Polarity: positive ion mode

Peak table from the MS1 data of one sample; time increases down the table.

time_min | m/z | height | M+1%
0.83 | 592.732 | 1.0e2 | -
0.83 | 568.747 | 9.0e1 | -
0.84 | 142.976 | 9.2e1 | -
0.84 | 104.357 | 5.6e1 | -
0.85 | 270.201 | 7.4e1 | -
0.85 | 467.794 | 5.1e1 | -
0.85 | 105.110 | 1.4e2 | -
0.85 | 382.967 | 9.7e1 | -
0.85 | 120.065 | 9.6e1 | -
0.85 | 102.055 | 9.0e1 | -
0.85 | 728.725 | 7.1e1 | -
0.85 | 526.820 | 7.0e1 | -
0.85 | 592.724 | 6.6e1 | -
0.85 | 483.915 | 6.5e1 | -
0.85 | 104.408 | 5.2e1 | -
0.85 | 611.799 | 4.9e1 | -
0.85 | 186.012 | 4.0e1 | -
0.86 | 249.036 | 8.1e1 | -
0.86 | 382.962 | 7.7e1 | -
0.86 | 286.962 | 3.6e1 | -
0.87 | 249.039 | 7.9e1 | -
0.87 | 556.069 | 5.1e1 | -
0.87 | 282.013 | 4.9e1 | -
0.89 | 281.053 | 6.4e1 | -
0.91 | 545.013 | 1.2e2 | -
0.91 | 265.015 | 9.6e1 | -
0.91 | 444.060 | 6.8e1 | -
0.91 | 490.174 | 6.0e1 | -
0.92 | 545.132 | 1.4e2 | -
0.92 | 516.983 | 9.8e1 | -
0.92 | 649.904 | 5.3e1 | -
0.93 | 497.994 | 6.7e1 | -
0.93 | 134.045 | 3.9e1 | -
0.94 | 247.042 | 8.9e1 | -
0.94 | 384.082 | 6.1e1 | -
0.94 | 189.039 | 5.5e1 | -
0.94 | 115.039 | 3.4e1 | -
0.95 | 515.090 | 7.8e1 | -
0.95 | 517.974 | 5.6e1 | -
0.95 | 307.078 | 4.4e1 | -
0.96 | 201.977 | 4.2e1 | -
0.96 | 664.118 | 7.7e1 | -
0.96 | 499.116 | 5.3e1 | -
0.96 | 304.151 | 4.2e1 | -
0.97 | 177.042 | 1.4e2 | -
0.97 | 397.050 | 1.4e2 | -
0.97 | 951.010 | 8.9e1 | -
0.97 | 804.117 | 8.2e1 | -
0.97 | 497.983 | 6.3e1 | -
0.97 | 182.030 | 6.0e1 | -
0.97 | 704.039 | 5.8e1 | 47
0.97 | 998.146 | 5.2e1 | -
0.97 | 824.067 | 4.8e1 | -
0.97 | 304.147 | 4.0e1 | -
0.97 | 127.038 | 4.0e1 | -
0.97 | 974.999 | 3.9e1 | -
0.97 | 573.071 | 3.9e1 | -
0.97 | 149.932 | 3.5e1 | -
0.97 | 438.049 | 3.5e1 | -
0.98 | 968.983 | 1.3e2 | -
0.98 | 802.141 | 1.2e2 | -
0.98 | 970.988 | 1.2e2 | 48
0.98 | 244.092 | 1.1e2 | -
0.98 | 332.134 | 9.5e1 | -
0.98 | 585.106 | 9.0e1 | -
0.98 | 377.043 | 8.2e1 | -
0.98 | 954.980 | 7.8e1 | -
0.98 | 460.029 | 7.6e1 | -
0.98 | 664.106 | 7.2e1 | -
0.98 | 980.175 | 7.1e1 | -
0.98 | 652.233 | 7.0e1 | -
0.98 | 124.039 | 6.7e1 | -
0.98 | 348.067 | 6.0e1 | -
0.98 | 803.134 | 5.9e1 | -
0.98 | 935.027 | 5.9e1 | -
0.98 | 953.000 | 5.9e1 | -
0.98 | 966.987 | 5.3e1 | -
0.98 | 479.022 | 5.1e1 | -
0.98 | 557.119 | 5.0e1 | -
0.98 | 913.052 | 4.9e1 | -
0.98 | 835.102 | 4.4e1 | -
0.98 | 399.044 | 4.3e1 | -
0.98 | 656.067 | 3.9e1 | -
0.98 | 921.040 | 3.7e1 | -
0.98 | 234.004 | 3.5e1 | -
0.99 | 700.046 | 1.1e2 | -
0.99 | 460.024 | 9.9e1 | -
0.99 | 256.082 | 9.4e1 | -
0.99 | 482.107 | 8.5e1 | -
0.99 | 146.062 | 8.4e1 | -
0.99 | 702.048 | 6.3e1 | -
0.99 | 184.021 | 4.9e1 | -
0.99 | 129.020 | 4.6e1 | -
0.99 | 249.041 | 4.3e1 | -
0.99 | 718.033 | 4.2e1 | -
0.99 | 132.047 | 3.6e1 | -
1.00 | 495.972 | 1.1e2 | -
1.00 | 491.975 | 9.0e1 | -
1.00 | 464.027 | 5.9e1 | -
1.00 | 515.084 | 5.9e1 | -
1.01 | 533.060 | 7.2e1 | 30
1.01 | 497.002 | 6.5e1 | -
1.01 | 178.035 | 4.0e1 | -
1.01 | 674.036 | 3.4e1 | -
1.01 | 127.040 | 3.8e1 | -
1.01 | 531.070 | 3.4e1 | -
1.03 | 535.059 | 4.2e1 | -
1.04 | 230.988 | 1.2e2 | -
1.04 | 273.974 | 4.3e1 | -
1.05 | 201.974 | 1.0e2 | -
1.07 | 233.971 | 7.7e1 | -
1.07 | 343.975 | 4.0e1 | -
1.07 | 229.972 | 9.8e1 | -
1.07 | 160.950 | 5.6e1 | -
1.08 | 227.981 | 4.2e1 | -
1.08 | 182.960 | 3.4e1 | -
1.09 | 203.970 | 5.4e1 | -
1.09 | 326.974 | 5.2e1 | -
1.09 | 382.846 | 4.2e1 | -
1.09 | 126.972 | 3.4e1 | -
1.10 | 201.969 | 8.7e1 | -
1.11 | 139.987 | 6.2e1 | -
1.12 | 147.935 | 4.2e1 | -
1.12 | 232.977 | 4.5e1 | -
1.12 | 247.041 | 3.9e1 | -
1.12 | 117.959 | 3.8e1 | -
1.13 | 273.971 | 5.2e1 | -
1.13 | 158.962 | 3.7e1 | -
1.14 | 140.995 | 1.1e2 | -
1.15 | 169.976 | 5.9e1 | -
1.15 | 185.974 | 5.8e1 | -
1.16 | 336.971 | 4.3e1 | -
1.16 | 306.995 | 4.2e1 | -
1.16 | 310.976 | 3.8e1 | -
1.16 | 334.956 | 3.8e1 | -
1.17 | 322.971 | 8.5e1 | -
1.17 | 172.978 | 7.5e1 | -
1.17 | 238.949 | 7.3e1 | -
1.17 | 250.971 | 5.5e1 | -
1.17 | 190.950 | 4.7e1 | -
1.17 | 452.852 | 4.6e1 | -
1.17 | 448.859 | 4.3e1 | -
1.17 | 328.969 | 3.9e1 | -
1.17 | 157.009 | 3.9e1 | -
1.17 | 235.972 | 3.5e1 | -
1.17 | 126.969 | 3.4e1 | -
1.18 | 398.987 | 6.4e1 | -
1.18 | 234.960 | 5.3e1 | -
1.18 | 321.961 | 5.1e1 | -
1.18 | 190.954 | 4.9e1 | -
1.18 | 364.970 | 4.2e1 | -
1.18 | 317.972 | 3.9e1 | -
1.18 | 229.969 | 1.4e2 | -
1.18 | 233.969 | 1.3e2 | -
1.18 | 396.992 | 1.1e2 | -
1.18 | 238.953 | 7.8e1 | -
1.18 | 281.049 | 6.7e1 | -
1.18 | 147.940 | 6.5e1 | -
1.18 | 317.965 | 4.6e1 | -
1.18 | 382.840 | 3.6e1 | -
1.19 | 113.964 | 6.1e1 | -
1.19 | 277.027 | 5.3e1 | -
1.20 | 247.038 | 4.1e1 | -
1.21 | 186.980 | 1.3e2 | -
1.21 | 297.082 | 9.2e1 | -
1.22 | 158.961 | 6.2e1 | -
1.22 | 149.935 | 4.7e1 | -
1.22 | 117.958 | 3.9e1 | -
1.23 | 366.977 | 7.6e1 | -
1.23 | 368.981 | 4.3e1 | -
1.23 | 439.003 | 3.6e1 | -
1.23 | 141.018 | 8.1e1 | -
1.24 | 271.972 | 1.1e2 | -
1.24 | 278.965 | 8.1e1 | -
1.24 | 281.049 | 7.7e1 | -
1.24 | 408.991 | 5.8e1 | -
1.24 | 308.981 | 5.3e1 | -
1.24 | 129.018 | 4.1e1 | -
1.24 | 247.044 | 3.4e1 | -
1.25 | 273.978 | 1.0e2 | -
1.26 | 142.990 | 7.1e1 | -
1.27 | 128.952 | 6.2e1 | -
1.28 | 116.954 | 5.2e1 | -
1.28 | 308.973 | 4.5e1 | -
1.29 | 114.958 | 1.2e2 | -
1.30 | 396.993 | 6.6e1 | -
1.30 | 201.973 | 5.5e1 | -
1.30 | 262.967 | 3.8e1 | -
1.31 | 348.068 | 1.4e2 | -
1.31 | 481.955 | 9.9e1 | -
1.31 | 261.058 | 5.1e1 | -
1.31 | 189.040 | 4.2e1 | -
1.32 | 277.031 | 1.4e2 | -
1.32 | 340.999 | 5.9e1 | -
1.32 | 243.976 | 4.9e1 | -
1.34 | 281.051 | 6.0e1 | -
1.34 | 169.035 | 5.4e1 | -
1.35 | 140.954 | 4.3e1 | -
1.35 | 236.949 | 3.6e1 | -
1.37 | 383.840 | 3.8e1 | -
1.38 | 382.843 | 3.9e1 | -
1.38 | 298.089 | 3.8e1 | -
1.39 | 133.033 | 4.3e1 | -
1.40 | 289.984 | 6.4e1 | -
1.40 | 261.055 | 3.7e1 | -
1.40 | 150.060 | 6.7e1 | -
1.40 | 161.969 | 3.4e1 | -
1.41 | 223.063 | 3.7e1 | -
1.42 | 139.988 | 1.1e2 | -
1.42 | 185.987 | 4.3e1 | -
1.42 | 162.021 | 3.5e1 | -
1.44 | 125.966 | 4.0e1 | -
1.44 | 162.025 | 3.5e1 | -
1.45 | 340.078 | 8.3e1 | -
1.45 | 147.944 | 7.0e1 | -
1.45 | 233.058 | 5.9e1 | -
1.45 | 311.094 | 3.5e1 | -
1.46 | 291.969 | 5.5e1 | -
1.46 | 294.963 | 3.9e1 | -
1.46 | 147.934 | 3.6e1 | -
1.47 | 294.959 | 4.1e1 | -
1.48 | 289.979 | 8.7e1 | -
1.48 | 482.109 | 6.7e1 | -
1.50 | 100.508 | 5.3e1 | -
1.50 | 123.054 | 4.1e1 | -
1.51 | 154.967 | 7.3e1 | -
1.51 | 149.937 | 4.6e1 | -
1.51 | 140.955 | 4.5e1 | -
1.51 | 380.846 | 3.9e1 | -
1.51 | 137.965 | 3.7e1 | -
1.52 | 186.979 | 1.3e2 | -
1.52 | 182.965 | 8.6e1 | -
1.52 | 113.962 | 4.3e1 | -
1.53 | 144.963 | 3.7e1 | -
1.56 | 378.979 | 6.3e1 | -
1.56 | 361.952 | 4.3e1 | -
1.56 | 179.051 | 4.1e1 | -
1.56 | 448.850 | 3.6e1 | -
1.57 | 217.960 | 5.8e1 | -
1.57 | 460.018 | 4.7e1 | -
1.57 | 732.045 | 4.6e1 | -
1.57 | 263.017 | 4.4e1 | -
1.57 | 451.854 | 3.7e1 | -
1.57 | 734.040 | 3.4e1 | -
1.58 | 476.001 | 8.1e1 | -
1.58 | 413.010 | 5.5e1 | -
1.58 | 214.971 | 4.9e1 | -
1.58 | 460.026 | 4.6e1 | -
1.58 | 263.011 | 3.8e1 | -
1.59 | 358.098 | 1.1e2 | -
1.59 | 113.966 | 4.3e1 | -
1.59 | 216.957 | 3.7e1 | -
1.60 | 414.017 | 9.2e1 | -
1.60 | 146.064 | 8.3e1 | -
1.60 | 413.004 | 5.6e1 | -
1.60 | 416.014 | 4.8e1 | -
1.60 | 292.991 | 4.7e1 | -
1.60 | 396.052 | 4.4e1 | -
1.61 | 211.965 | 1.4e2 | -
1.61 | 497.971 | 9.9e1 | -
1.61 | 178.035 | 9.5e1 | -
1.61 | 231.975 | 8.5e1 | -
1.61 | 251.968 | 6.4e1 | -
1.62 | 224.971 | 9.4e1 | -
1.62 | 253.966 | 4.4e1 | -
1.62 | 147.937 | 5.7e1 | -
1.62 | 183.963 | 5.0e1 | -
1.62 | 322.974 | 3.7e1 | -
1.63 | 211.963 | 1.5e2 | -
1.63 | 169.975 | 1.0e2 | -
1.63 | 258.980 | 5.3e1 | -
1.63 | 454.846 | 4.8e1 | -
1.63 | 217.955 | 4.6e1 | -
1.64 | 252.971 | 9.9e1 | -
1.64 | 171.971 | 5.1e1 | -
1.64 | 233.967 | 5.1e1 | -
1.64 | 149.933 | 4.1e1 | -
1.65 | 452.847 | 4.7e1 | -
1.65 | 380.843 | 3.7e1 | -
1.66 | 223.065 | 3.8e1 | -
1.67 | 297.083 | 9.1e1 | 32
1.67 | 453.848 | 5.6e1 | -
1.67 | 229.970 | 4.9e1 | -
1.67 | 455.847 | 3.9e1 | -
1.68 | 261.060 | 5.8e1 | -
1.68 | 216.961 | 4.5e1 | -
1.69 | 187.969 | 7.0e1 | -
1.69 | 258.984 | 5.8e1 | -
1.69 | 233.963 | 5.6e1 | -
1.69 | 177.054 | 3.7e1 | -
1.70 | 255.992 | 8.0e1 | -
1.70 | 450.844 | 5.8e1 | -
1.70 | 446.897 | 5.2e1 | -
1.70 | 116.954 | 3.9e1 | -
1.71 | 185.973 | 1.0e2 | -
1.71 | 261.057 | 6.1e1 | -
1.71 | 383.838 | 4.6e1 | -
1.73 | 113.966 | 5.7e1 | -
1.73 | 147.932 | 4.0e1 | -
1.75 | 186.979 | 1.3e2 | -
1.75 | 223.062 | 3.7e1 | -
1.76 | 281.053 | 5.4e1 | -
1.77 | 182.964 | 9.1e1 | -
1.77 | 124.040 | 7.1e1 | -
1.77 | 142.991 | 6.9e1 | -
1.77 | 382.844 | 4.5e1 | -
1.81 | 281.051 | 4.7e1 | -
1.81 | 380.844 | 4.0e1 | -
1.82 | 312.132 | 5.4e1 | -
1.82 | 144.963 | 3.6e1 | -
1.84 | 165.055 | 1.1e2 | -
1.84 | 136.076 | 6.2e1 | -
1.84 | 133.973 | 3.9e1 | -
1.85 | 215.978 | 1.4e2 | -
1.85 | 171.991 | 7.3e1 | -
1.85 | 307.075 | 5.6e1 | -
1.86 | 101.022 | 5.9e1 | -
1.87 | 386.842 | 3.4e1 | -
1.87 | 383.843 | 3.4e1 | -
1.88 | 170.044 | 3.4e1 | -
1.90 | 241.154 | 4.1e1 | -
1.91 | 130.967 | 5.1e1 | -
1.93 | 268.103 | 9.0e1 | -
1.93 | 128.952 | 6.2e1 | -
1.93 | 380.838 | 4.3e1 | -
1.94 | 139.988 | 8.9e1 | -
1.94 | 154.967 | 8.2e1 | -
1.95 | 507.986 | 8.9e1 | 27
1.95 | 125.966 | 6.1e1 | -
1.95 | 133.976 | 3.9e1 | -
1.98 | 186.956 | 9.1e1 | -
1.98 | 140.953 | 6.1e1 | -
2.00 | 384.842 | 4.1e1 | -
2.00 | 149.935 | 5.1e1 | -
2.02 | 113.964 | 1.1e2 | -
2.02 | 100.012 | 5.0e1 | -
2.03 | 116.954 | 5.2e1 | -
2.03 | 382.844 | 4.4e1 | -
2.04 | 147.940 | 6.7e1 | -
2.04 | 140.035 | 6.4e1 | -
2.04 | 116.958 | 5.2e1 | -
2.06 | 142.989 | 6.2e1 | -
2.07 | 138.978 | 8.4e1 | -
2.07 | 101.507 | 3.7e1 | -
2.08 | 140.952 | 5.4e1 | -
2.09 | 149.932 | 5.7e1 | -
2.10 | 117.961 | 1.4e2 | -
2.10 | 186.978 | 1.1e2 | 23
2.11 | 178.987 | 3.4e1 | -
2.11 | 180.089 | 8.7e1 | -
2.12 | 147.951 | 1.2e2 | -
2.12 | 342.138 | 8.6e1 | -
2.12 | 212.931 | 5.2e1 | -
2.13 | 284.957 | 1.3e2 | -
2.13 | 524.957 | 7.5e1 | -
2.13 | 483.825 | 3.5e1 | -
2.14 | 366.961 | 9.0e1 | -
2.14 | 170.965 | 8.5e1 | -
2.14 | 249.925 | 5.7e1 | -
2.14 | 332.926 | 3.9e1 | -
2.15 | 372.906 | 1.4e2 | -
2.15 | 376.903 | 1.2e2 | -
2.15 | 287.902 | 9.3e1 | -
2.15 | 258.938 | 8.9e1 | -
2.15 | 399.930 | 8.6e1 | -
2.15 | 301.973 | 7.6e1 | -
2.15 | 239.961 | 7.4e1 | -
2.15 | 625.823 | 6.5e1 | -
2.15 | 168.966 | 5.2e1 | -
2.15 | 350.982 | 5.0e1 | -
2.15 | 474.933 | 4.4e1 | -
2.15 | 431.908 | 3.9e1 | -
2.15 | 482.817 | 3.9e1 | -
2.15 | 579.808 | 3.8e1 | -
2.15 | 578.805 | 3.4e1 | -
2.16 | 289.017 | 1.4e2 | -
2.16 | 378.918 | 1.1e2 | -
2.16 | 379.931 | 8.6e1 | -
2.16 | 282.937 | 6.6e1 | -
2.16 | 450.047 | 6.6e1 | -
2.16 | 515.911 | 6.2e1 | -
2.16 | 407.898 | 6.2e1 | -
2.16 | 405.920 | 6.0e1 | -
2.16 | 143.358 | 5.3e1 | -
2.16 | 627.815 | 5.0e1 | -
2.16 | 283.899 | 4.7e1 | -
2.16 | 488.845 | 4.6e1 | -
2.16 | 621.823 | 4.3e1 | -
2.16 | 577.796 | 4.3e1 | -
2.16 | 582.795 | 4.2e1 | -
2.16 | 237.944 | 4.1e1 | -
2.16 | 583.799 | 4.1e1 | -
2.16 | 356.968 | 3.5e1 | -
2.16 | 296.932 | 3.5e1 | -
2.16 | 371.900 | 3.5e1 | -
2.16 | 231.478 | 1.3e2 | -
2.16 | 376.899 | 1.3e2 | -
2.16 | 238.961 | 1.2e2 | -
2.16 | 311.962 | 1.1e2 | -
2.16 | 287.899 | 1.0e2 | -
